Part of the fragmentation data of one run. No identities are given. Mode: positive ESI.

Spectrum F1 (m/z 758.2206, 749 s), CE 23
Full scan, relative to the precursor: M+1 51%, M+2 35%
> 40 %: 281.0511, 299.0618, 355.0697, 415.0365, 429.0883, 503.1070. 10–40 %: 149.0451, 184.0734, 221.0842, 225.0431, 239.0947, 295.1041, 341.0178, 359.0278. ≤ 10 %: 80.9478, 167.0553, 202.0894, 203.8905, 242.8568, 335.6617, 380.7664, 640.6882, 758.2226.

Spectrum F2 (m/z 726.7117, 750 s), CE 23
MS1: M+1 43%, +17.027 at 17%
> 40 %: 88.1121, 102.1280, 509.4555, 537.4882, 624.1216. 10–40 %: 154.1116, 154.8392, 310.1731, 344.8129, 398.1669, 417.6963, 436.9207, 720.1305.

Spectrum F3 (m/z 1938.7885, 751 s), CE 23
> 40 %: 661.5879, 662.5933. 10–40 %: 202.0895. ≤ 10 %: 170.1704, 171.1261, 172.2176, 293.2452, 298.8342, 321.8282, 353.3996, 355.9922, 520.8172, 569.2925, 1344.3495.

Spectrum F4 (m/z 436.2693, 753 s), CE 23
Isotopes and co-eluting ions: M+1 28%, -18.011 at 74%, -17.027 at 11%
> 40 %: 51.0610, 98.9544, 202.0895, 208.7988, 232.8656, 345.3278.

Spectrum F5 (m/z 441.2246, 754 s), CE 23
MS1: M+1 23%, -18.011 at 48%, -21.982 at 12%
> 40 %: 441.2245. ≤ 10 %: 62.9041, 79.9553, 120.8932, 180.9783, 228.9624, 376.7346, 402.8297.

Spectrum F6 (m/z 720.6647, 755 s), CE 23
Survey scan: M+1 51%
> 40 %: 78.8939, 184.0737, 202.0896, 228.9693, 230.8022, 566.7377, 624.1276. 10–40 %: 97.1044, 179.1798, 511.4336.

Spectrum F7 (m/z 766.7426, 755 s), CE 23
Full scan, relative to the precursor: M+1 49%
> 40 %: 102.1280, 184.0731, 228.9641. 10–40 %: 167.1518, 169.0586, 520.2668, 624.1320, 631.2097.

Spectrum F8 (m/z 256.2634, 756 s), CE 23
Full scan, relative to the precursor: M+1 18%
> 40 %: 256.2632.

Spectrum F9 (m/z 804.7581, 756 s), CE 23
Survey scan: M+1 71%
> 40 %: 102.1277, 228.9646. 10–40 %: 126.9617, 155.0330, 155.8936, 284.7752, 292.1119, 359.3323, 663.7822.

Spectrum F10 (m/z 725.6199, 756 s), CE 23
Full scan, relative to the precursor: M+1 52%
> 40 %: 725.6191. 10–40 %: 357.2763.

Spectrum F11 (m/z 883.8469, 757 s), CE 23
> 40 %: 584.5650, 596.5649. 10–40 %: 582.5488, 599.4990, 601.5158, 613.5148. ≤ 10 %: 591.5313, 598.5787, 610.5811, 627.5304.

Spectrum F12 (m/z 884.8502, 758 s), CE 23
> 40 %: 585.5696, 596.5656, 597.5693. 10–40 %: 202.0779, 583.5526, 584.5664, 600.5035, 602.5203, 613.5175, 614.5198, 628.5341.

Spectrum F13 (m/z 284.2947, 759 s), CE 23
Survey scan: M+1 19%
> 40 %: 284.2946. ≤ 10 %: 202.0781.

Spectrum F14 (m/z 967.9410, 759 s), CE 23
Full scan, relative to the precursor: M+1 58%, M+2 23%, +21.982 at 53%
> 40 %: 102.1278. 10–40 %: 202.0782, 259.2419, 883.7700. ≤ 10 %: 228.9624, 228.9752, 619.5662, 647.5058, 680.5692, 909.7836.

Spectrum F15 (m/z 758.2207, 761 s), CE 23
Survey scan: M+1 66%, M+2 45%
> 40 %: 281.0512, 299.0615, 355.0704, 415.0364, 429.0893, 503.1078. 10–40 %: 149.0452, 184.0733, 221.0848, 225.0439, 239.0950, 341.0189, 359.0279. ≤ 10 %: 80.9908, 103.9216, 167.0560, 171.9629, 228.9561, 228.9690, 276.2979, 346.3526, 410.4587, 487.0777, 510.9120, 703.1362, 758.2226.

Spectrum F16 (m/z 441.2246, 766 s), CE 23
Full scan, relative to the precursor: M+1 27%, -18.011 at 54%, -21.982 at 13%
> 40 %: 441.2242. ≤ 10 %: 228.9638, 310.9501, 320.6663.

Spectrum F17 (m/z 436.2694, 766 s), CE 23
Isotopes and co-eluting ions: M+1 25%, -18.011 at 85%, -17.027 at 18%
> 40 %: 222.1940, 410.0434, 419.3102.

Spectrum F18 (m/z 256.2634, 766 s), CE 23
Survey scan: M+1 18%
> 40 %: 256.2632.

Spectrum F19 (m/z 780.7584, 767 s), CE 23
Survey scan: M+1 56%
> 40 %: 102.1276, 184.0736, 202.0895, 228.9661. 10–40 %: 101.0834, 146.1282, 150.9277.

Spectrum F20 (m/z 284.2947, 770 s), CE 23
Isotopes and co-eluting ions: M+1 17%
> 40 %: 284.2944.

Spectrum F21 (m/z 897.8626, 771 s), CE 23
> 40 %: 596.5651, 598.5813, 599.5023, 600.5059, 610.5809. 10–40 %: 601.5177, 605.5504, 613.5154, 615.5313, 627.5311.

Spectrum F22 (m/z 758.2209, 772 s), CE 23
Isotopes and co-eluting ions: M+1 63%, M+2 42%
> 40 %: 281.0513, 299.0617, 355.0699, 429.0883, 503.1071. 10–40 %: 149.0452, 184.0738, 221.0841, 239.0953, 341.0193, 359.0283, 415.0353, 758.2191. ≤ 10 %: 80.9481, 112.9708, 181.8903, 183.9620, 222.7938, 225.0433, 228.9680, 295.1042, 379.7657, 466.8422.

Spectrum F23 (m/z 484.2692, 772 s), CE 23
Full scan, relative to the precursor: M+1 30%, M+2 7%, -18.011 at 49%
> 40 %: 484.2744. 10–40 %: 399.1774. ≤ 10 %: 53.9780, 94.0458, 99.0735, 107.9668, 115.0723, 124.8681, 130.8949, 133.0855, 169.0410, 177.1124, 241.7241, 281.8145, 401.0420, 406.6865, 467.3560.

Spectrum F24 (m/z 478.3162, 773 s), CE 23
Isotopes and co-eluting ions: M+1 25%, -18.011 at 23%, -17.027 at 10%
> 40 %: 202.0774. 10–40 %: 172.0888, 228.9673, 346.2255.

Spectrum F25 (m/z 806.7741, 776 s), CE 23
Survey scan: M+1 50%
> 40 %: 102.1278, 109.8983, 185.9827, 228.9650, 235.1669, 369.2034, 729.4568.

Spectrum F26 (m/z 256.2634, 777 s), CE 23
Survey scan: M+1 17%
> 40 %: 256.2631.

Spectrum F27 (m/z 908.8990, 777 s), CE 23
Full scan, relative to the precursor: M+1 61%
> 40 %: 102.1277. ≤ 10 %: 606.5509, 607.5591, 626.5192.

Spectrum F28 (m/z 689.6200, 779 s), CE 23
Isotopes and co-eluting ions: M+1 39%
> 40 %: 689.6196. 10–40 %: 321.2763. ≤ 10 %: 133.0861, 214.7803, 228.9690, 273.0273, 369.3513, 374.3439, 473.7833, 611.4529.

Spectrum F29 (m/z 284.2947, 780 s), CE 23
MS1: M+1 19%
> 40 %: 284.2945.

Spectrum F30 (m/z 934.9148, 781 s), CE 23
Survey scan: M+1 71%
> 40 %: 102.1277.

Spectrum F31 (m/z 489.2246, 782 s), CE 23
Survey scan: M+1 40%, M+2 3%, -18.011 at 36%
> 40 %: 489.2254. ≤ 10 %: 93.9792, 201.7660, 202.0895, 203.0699, 219.8062, 228.9670, 318.3450, 377.1889, 433.2507.

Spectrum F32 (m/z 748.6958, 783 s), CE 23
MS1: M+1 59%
> 40 %: 184.0737, 228.9690. 10–40 %: 97.8590, 142.0452, 177.1122, 186.1336, 202.0667, 281.8366, 290.9097, 369.3507, 414.7602, 592.1180.

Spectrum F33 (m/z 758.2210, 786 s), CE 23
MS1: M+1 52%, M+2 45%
> 40 %: 281.0511, 299.0618, 355.0703, 415.0369, 429.0885, 503.1064. 10–40 %: 149.0452, 184.0733, 221.0850, 239.0953, 341.0183, 359.0284. ≤ 10 %: 167.0555, 223.2697, 225.0436, 228.9622, 295.1032, 475.0030, 554.1364, 758.2234.

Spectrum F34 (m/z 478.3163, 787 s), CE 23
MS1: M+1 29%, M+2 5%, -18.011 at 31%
> 40 %: 70.9218, 91.8832, 228.9637, 290.3390, 363.4041.

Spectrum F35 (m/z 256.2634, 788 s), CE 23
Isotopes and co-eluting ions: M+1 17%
> 40 %: 256.2630.

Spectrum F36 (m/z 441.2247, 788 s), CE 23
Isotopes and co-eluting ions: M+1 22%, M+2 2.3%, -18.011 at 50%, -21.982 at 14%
> 40 %: 441.2242. ≤ 10 %: 390.4032.

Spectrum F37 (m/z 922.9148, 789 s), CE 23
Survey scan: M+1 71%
> 40 %: 102.1278. ≤ 10 %: 202.0775, 228.9684.

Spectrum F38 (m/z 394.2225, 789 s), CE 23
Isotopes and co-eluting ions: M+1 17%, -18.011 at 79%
> 40 %: 202.0777. 10–40 %: 119.8904, 195.0182, 201.8521, 203.0817, 319.0411, 352.2670, 354.7399.

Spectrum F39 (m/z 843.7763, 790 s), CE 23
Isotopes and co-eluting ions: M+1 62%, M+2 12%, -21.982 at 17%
> 40 %: 843.7764. ≤ 10 %: 202.0782.

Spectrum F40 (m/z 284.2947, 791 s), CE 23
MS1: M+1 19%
> 40 %: 284.2944.

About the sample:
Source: Homo sapiens
Instrument: Thermo Orbitrap Exploris 240
Strain: HFF-hTERT fibroblasts
Time: 48 hours post infection
Material: cultured fibroblast cells
Treatment: HCMV infection (TB40/E-GFP)
Dataset: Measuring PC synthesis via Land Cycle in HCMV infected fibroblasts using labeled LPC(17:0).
